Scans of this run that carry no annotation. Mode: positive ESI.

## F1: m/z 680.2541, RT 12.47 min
strong (>30%): 337.1024 365.1361
medium (5-30%): 338.1093 366.1389

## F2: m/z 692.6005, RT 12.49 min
strong (>30%): 255.2309
medium (5-30%): 159.1184 256.2319 283.2695 297.2858 383.2161 667.7835 689.5316

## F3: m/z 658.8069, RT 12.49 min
strong (>30%): 309.2774 311.2958
medium (5-30%): 99.0782 115.0731 117.0903 157.1188 166.1253 175.1318 195.1207 233.1719 249.1541 283.2685 310.2830 312.2977 343.2196 367.2679 371.2699 387.3251 389.2545 425.2990 448.2873 505.3342 523.3898 558.4092 621.4232 627.4857 655.5303 656.5334

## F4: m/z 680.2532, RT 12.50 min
strong (>30%): 337.1037 365.1343
medium (5-30%): 338.1044 366.1387
weak (<5%): 363.2511 664.6219

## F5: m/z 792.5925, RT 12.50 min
strong (>30%): 792.5984
medium (5-30%): 93.0354 100.1088 109.1017 131.0716 139.0711 157.1254 175.1300 184.0699 192.0804 197.1367 267.1699 272.2155 289.2167 307.2631 311.2921 357.7723 396.2258 420.8808 429.2885 471.3349 593.4451 635.4850 788.6213 789.5720 789.6404 790.5681 790.6079

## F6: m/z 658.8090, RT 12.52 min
strong (>30%): 309.2766 311.2928 655.5365
medium (5-30%): 115.0770 117.0889 134.1152 159.1324 175.1353 195.1499 215.1582 227.1304 233.1684 246.1460 267.2246 283.2633 310.2783 319.2145 322.1996 380.7368 389.2500 407.2998 448.2921 500.3796 505.3403 563.3802 612.9182 616.4540 656.4867

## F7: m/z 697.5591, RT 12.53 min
strong (>30%): 697.5563
medium (5-30%): 255.2354 256.2330 283.2642 353.2444 387.2140 403.2421 635.4913 694.5579 695.5327 695.5766
weak (<5%): 133.0827 195.1349 257.2333 297.2811 307.2596 323.1952 337.1127 383.2133 412.2479 413.2921 415.2863 560.4880 561.4988 617.4974 631.4703 636.5179 694.6249

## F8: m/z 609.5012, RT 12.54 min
strong (>30%): 609.5044
medium (5-30%): 93.0720 109.0636 111.1181 117.0916 149.0921 157.1037 158.9645 165.0955 179.1333 183.1034 193.1179 211.1658 226.9530 283.1780 283.2534 285.0095 299.1570 309.2735 311.2023 313.2906 326.2173 496.8485 503.3420 606.4973 607.3821 607.4827 607.5176

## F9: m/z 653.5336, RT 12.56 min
strong (>30%): 337.1031 653.5265
medium (5-30%): 195.1015 338.1076 369.2424 651.5661
weak (<5%): 256.2359

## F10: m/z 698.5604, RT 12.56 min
strong (>30%): 695.5717 696.5760 698.5555
medium (5-30%): 119.0923 123.0898 123.1049 149.1315 186.1215 207.1316 226.9517 255.2317 267.1558 283.2620 307.2648 309.2725 349.2251 383.2150 403.2346 411.2619 412.2502 415.2772 443.3055 560.5037 567.0236 631.4547 635.4916 636.5139 681.6161

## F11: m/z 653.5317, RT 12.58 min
strong (>30%): 337.1040 653.5309
medium (5-30%): 195.0958 317.1643 338.1051 339.1096 369.2377 371.2534 651.5571
weak (<5%): 183.1021 259.1634 295.1854

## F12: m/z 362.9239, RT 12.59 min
strong (>30%): 105.0338 163.0764
medium (5-30%): 90.9787 119.0978 158.9655 164.0788 227.9617 243.0988 268.2977 305.1310

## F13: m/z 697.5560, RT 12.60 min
strong (>30%): 697.5528
medium (5-30%): 151.1101 197.0073 207.1321 241.1580 256.2334 283.2619 307.2574 385.2331 387.2481 397.2886 635.4970 662.6285 694.5502 694.9620 695.5287 695.5753
weak (<5%): 100.1136 187.1402 221.1379 233.1501 279.2020 280.2705 312.9524 338.2671 389.2294 595.4637 631.4785

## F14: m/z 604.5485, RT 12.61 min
strong (>30%): 255.2308 283.2621 365.1367
medium (5-30%): 136.1255 149.1303 158.9662 159.1179 161.1320 163.1088 199.1499 204.1671 207.0975 215.1691 229.1968 256.2324 257.2391 261.1483 262.1198 263.1580 275.1578 277.1853 318.2069 320.1799 320.2316 380.2419 448.2518 467.8239 574.3716

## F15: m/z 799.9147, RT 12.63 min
strong (>30%): 117.0920 157.1216 175.1322 186.1221 233.1740 389.2538 409.2635 505.3344 563.3749 679.4545 737.5007 795.5437 797.5831 797.6364
medium (5-30%): 115.0785 234.1800 273.1836 291.2159 380.2425 398.2681 447.2943 467.3084 496.3263 583.3976 621.4152 680.4696 790.6046 796.5489

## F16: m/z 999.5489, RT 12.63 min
strong (>30%): 337.1031
medium (5-30%): 338.1053 685.4344 686.4393

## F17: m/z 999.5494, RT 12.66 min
strong (>30%): 337.1035
medium (5-30%): 338.1070 685.4346

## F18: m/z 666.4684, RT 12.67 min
strong (>30%): 175.1331 389.2532 447.2908 495.2645 505.3350 551.3256 552.3281 607.3888 608.3954 663.4528 663.5457 664.4570
medium (5-30%): 117.0896 157.1211 186.1225 215.1413 233.1753 351.2245 371.2357 409.2657 438.2852 467.3065 496.2686 496.8276 563.3747 609.3976 621.4164 664.5517

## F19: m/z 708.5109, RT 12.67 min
strong (>30%): 365.1361 495.2682 551.3214 607.3893 608.3943 663.4533
medium (5-30%): 149.0976 153.0893 175.1096 177.1248 209.1140 226.9566 297.1694 313.1811 361.2376 362.2470 366.1365 379.2461 439.2253 474.2993 496.2701 552.3333 553.3368 609.4011 664.4523 665.4567 705.5653 706.6147

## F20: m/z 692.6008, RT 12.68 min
strong (>30%): 255.2307
medium (5-30%): 117.0902 207.1351 221.1348 256.2326 283.2603 291.2151 297.2841 351.2455 383.2156 411.2428 551.3340 667.7858 668.7775 689.4407 689.4957 689.5482 690.5518
weak (<5%): 184.2157 191.1042 205.1221 255.8329 257.2357 263.1576 295.2229 352.8984 376.0349 409.2862

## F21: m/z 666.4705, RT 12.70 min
strong (>30%): 117.0910 175.1322 233.1736 389.2490 447.2903 495.2648 505.3286 551.3287 552.3336 563.3784 607.3899 608.3898 621.4172 663.4565 663.5519 664.4543
medium (5-30%): 186.1205 226.9480 291.2201 331.2036 409.2662 448.2959 467.3105 496.2703 525.3444 564.3831 609.3911 664.5555

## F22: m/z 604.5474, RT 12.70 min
strong (>30%): 255.2293
medium (5-30%): 175.1234 204.1886 256.2309 261.1143 283.2602 284.2653 289.1440 387.2557 429.2932 602.5188
weak (<5%): 119.0854 132.9856 165.0944 205.0416 305.1524 335.3046 438.2809 487.3160 496.3366 601.4810

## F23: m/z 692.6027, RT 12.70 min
strong (>30%): 255.2304
medium (5-30%): 98.1030 131.1580 135.0902 145.0699 149.1310 154.1207 163.1230 177.1100 228.1392 241.1365 241.2181 256.2310 267.1484 283.2658 284.2670 309.2752 330.2700 340.1828 409.2772 437.3051 505.3139 607.3869 612.4210 623.4701 667.4429 669.1115 689.5400

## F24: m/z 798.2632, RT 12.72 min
strong (>30%): 99.0794 117.0914 157.1214 175.1323 233.1745 251.1842 273.1869 447.2991 505.3343 563.3769 679.4603 795.5436
medium (5-30%): 176.1359 186.1246 206.1369 215.1415 244.1631 291.2182 309.2270 427.2968 438.2886 448.2867 467.3132 554.3746 558.4198 621.4273 737.5070 796.6411

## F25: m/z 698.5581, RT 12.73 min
strong (>30%): 695.5797 698.5622
medium (5-30%): 95.0862 121.0990 125.0931 147.1216 157.1017 179.1086 182.1252 207.1375 208.1372 226.9506 307.2622 309.2780 320.2288 325.2109 349.1654 371.2525 385.2254 386.2313 389.2313 391.3138 403.2402 411.2569 627.4636 685.4221 695.4784 696.5817

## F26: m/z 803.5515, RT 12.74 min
strong (>30%): 117.0907 157.1217 175.1321 186.1223 233.1709 305.8685 389.2618 409.2605 438.2870 447.2908 467.3101 467.8080 496.3284 496.8277 505.3401 621.4138 679.4686 737.5032 795.5384 801.6220 801.9147 803.5573
medium (5-30%): 115.0764 273.1902 438.7950 506.3304 563.3729 738.4961

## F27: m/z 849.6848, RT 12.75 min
strong (>30%): 849.6917
medium (5-30%): 151.1110 163.1546 186.1055 207.1356 213.1448 221.1191 249.1055 249.1765 251.1623 257.2219 265.1916 307.2762 406.9409 509.3509 516.3726 521.4210 565.4257 567.4281 579.4913 595.4124 606.3918 727.5717 781.5777 817.6493 845.7377 847.6187 847.6827

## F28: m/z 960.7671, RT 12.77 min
strong (>30%): 309.2780 960.7708
medium (5-30%): 109.1004 147.0780 166.1240 187.1456 212.1729 226.9453 238.0881 310.2769 335.2115 353.2987 417.2775 423.3871 430.3475 451.2605 489.3766 502.3880 520.3555 543.4355 601.3873 627.4637 629.4901 647.5069 671.9117 956.6762 957.6928 957.8041

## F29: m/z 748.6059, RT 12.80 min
strong (>30%): 135.1038 145.0940 147.1144 149.1050 151.1096 163.1096 175.1258 195.1021 226.9487 239.1712 255.2261 279.1570 283.2622 293.1719 308.2676 333.2058 334.2157 351.2080 413.2921 435.2763 465.3779 469.2948 744.5637 745.5595 746.1647 746.4726 746.6025 748.6010

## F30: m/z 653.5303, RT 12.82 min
strong (>30%): 337.1021 653.5302
medium (5-30%): 307.2005 338.1090 651.5250
weak (<5%): 651.4352

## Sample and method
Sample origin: Homo sapiens
Mass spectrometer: maXis
Study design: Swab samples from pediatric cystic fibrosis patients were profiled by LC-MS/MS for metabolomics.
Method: maXis LC-MS/MS
Clinical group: pediatric cystic fibrosis
Title: Pediatric CF samples
Tags: Cystic fibrosis, pediatric
